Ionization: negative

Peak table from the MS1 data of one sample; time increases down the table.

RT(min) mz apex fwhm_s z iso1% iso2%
12.68 174.831 1.1e1 7 - - -
12.68 713.178 6.1e0 7 - - -
12.68 250.147 4.1e0 6 - - -
12.69 102.949 1.9e1 3 - - -
12.69 125.926 1.7e1 6 - - -
12.69 205.845 5.1e0 4 - - -
12.70 146.938 1.3e1 6 - - -
12.72 127.869 1.4e1 5 - - -
12.72 217.853 6.1e0 3 - - -
12.73 103.922 8.1e0 7 - - -
12.74 160.843 2.2e1 6 - - -
12.74 172.831 1.7e1 17 - - -
12.74 176.853 1.0e1 3 - - -
12.74 791.436 6.1e0 5 - - -
12.74 485.280 5.4e1 6 1 32 -
12.74 272.795 1.1e1 7 - - -
12.74 811.423 3.3e0 3 - - -
12.75 216.858 1.0e1 4 - - -
12.77 309.176 3.1e1 9 - - -
12.77 129.931 3.0e0 4 - - -
12.78 195.811 1.8e1 9 - - -
12.78 405.277 1.6e1 5 - - -
12.78 208.828 1.2e1 6 - - -
12.78 796.478 4.1e0 5 - - -
12.79 168.838 1.4e1 5 - - -
12.79 145.927 9.1e0 6 - - -
12.79 159.861 6.1e0 3 - - -
12.81 137.009 2.6e1 2 - - -
12.81 310.190 3.0e0 5 - - -
12.82 117.930 3.3e1 5 - - -
12.82 114.937 1.9e1 6 - - -
12.83 170.837 2.5e1 10 - - -
12.83 135.894 7.1e0 9 - - -
12.84 146.938 9.8e0 4 - - -
12.84 162.982 9.2e0 5 - - -
12.84 207.838 8.1e0 3 - - -
12.85 805.469 9.5e0 7 - - -
12.85 865.472 5.4e0 4 - - -
12.85 197.811 1.7e1 3 - - -
12.85 381.244 6.1e0 4 - - -
12.86 160.844 1.5e1 5 - - -
12.86 144.921 1.4e1 7 - - -
12.86 172.866 9.1e0 8 - - -
12.86 183.012 9.1e0 4 - - -
12.87 127.873 1.1e1 2 - - -
12.89 529.699 4.1e0 3 - - -
12.90 197.855 1.2e1 8 - - -
12.90 137.011 2.5e1 15 - - -
12.92 197.808 1.6e1 5 - - -
12.92 118.931 1.3e1 6 - - -
12.93 405.272 1.9e1 3 - - -
12.93 174.831 1.5e1 4 - - -
12.93 128.932 8.1e0 5 - - -
12.93 809.469 7.1e0 6 - - -
12.93 217.862 6.4e0 5 - - -
12.93 313.120 4.3e0 4 - - -
12.94 309.172 2.1e1 8 - - -
12.94 197.816 1.8e1 4 - - -
12.94 206.976 1.0e1 8 - - -
12.94 487.289 5.8e0 6 - - -
12.95 325.191 1.8e1 5 - - -
12.95 123.905 1.0e1 6 - - -
12.95 199.855 2.5e1 12 - - -
12.95 102.946 1.5e1 6 - - -
12.96 104.933 3.1e0 3 - - -
12.97 339.203 7.1e0 5 - - -
12.98 162.984 1.1e1 4 - - -
13.01 103.921 7.2e0 6 - - -
13.01 125.928 2.3e1 6 - - -
13.01 265.150 8.9e0 4 - - -
13.02 178.854 1.1e1 3 - - -
13.02 270.860 1.0e1 6 - - -
13.02 101.932 8.1e0 3 - - -
13.02 142.938 4.1e0 3 - - -
13.03 306.759 4.6e0 4 - - -
13.04 168.840 1.9e1 3 - - -
13.04 160.839 9.1e0 5 - - -
13.04 163.860 8.3e0 5 - - -
13.04 145.935 5.1e0 6 - - -
13.05 205.845 7.1e0 6 - - -
13.06 134.897 3.5e1 8 - - -
13.06 136.895 2.7e1 5 - - -
13.06 125.877 1.7e1 4 - - -
13.06 134.989 8.1e0 2 - - -
13.07 485.280 5.5e1 6 - - -
13.07 102.949 1.7e1 8 - - -
13.07 104.927 5.1e0 5 - - -
13.08 311.171 5.4e1 9 - - -
13.08 160.844 1.6e1 4 - - -
13.08 184.868 6.1e0 4 - - -
13.09 135.900 8.1e0 6 - - -
13.09 201.851 8.0e0 4 - - -
13.09 153.877 7.1e0 6 - - -
13.09 421.239 6.0e0 5 - - -
13.11 174.828 1.2e1 5 - - -
13.11 216.860 1.1e1 3 - - -
13.11 134.862 4.1e0 5 - - -
13.11 163.909 3.0e0 3 - - -
13.12 263.168 2.3e1 7 - - -
13.12 353.199 6.1e0 4 - - -
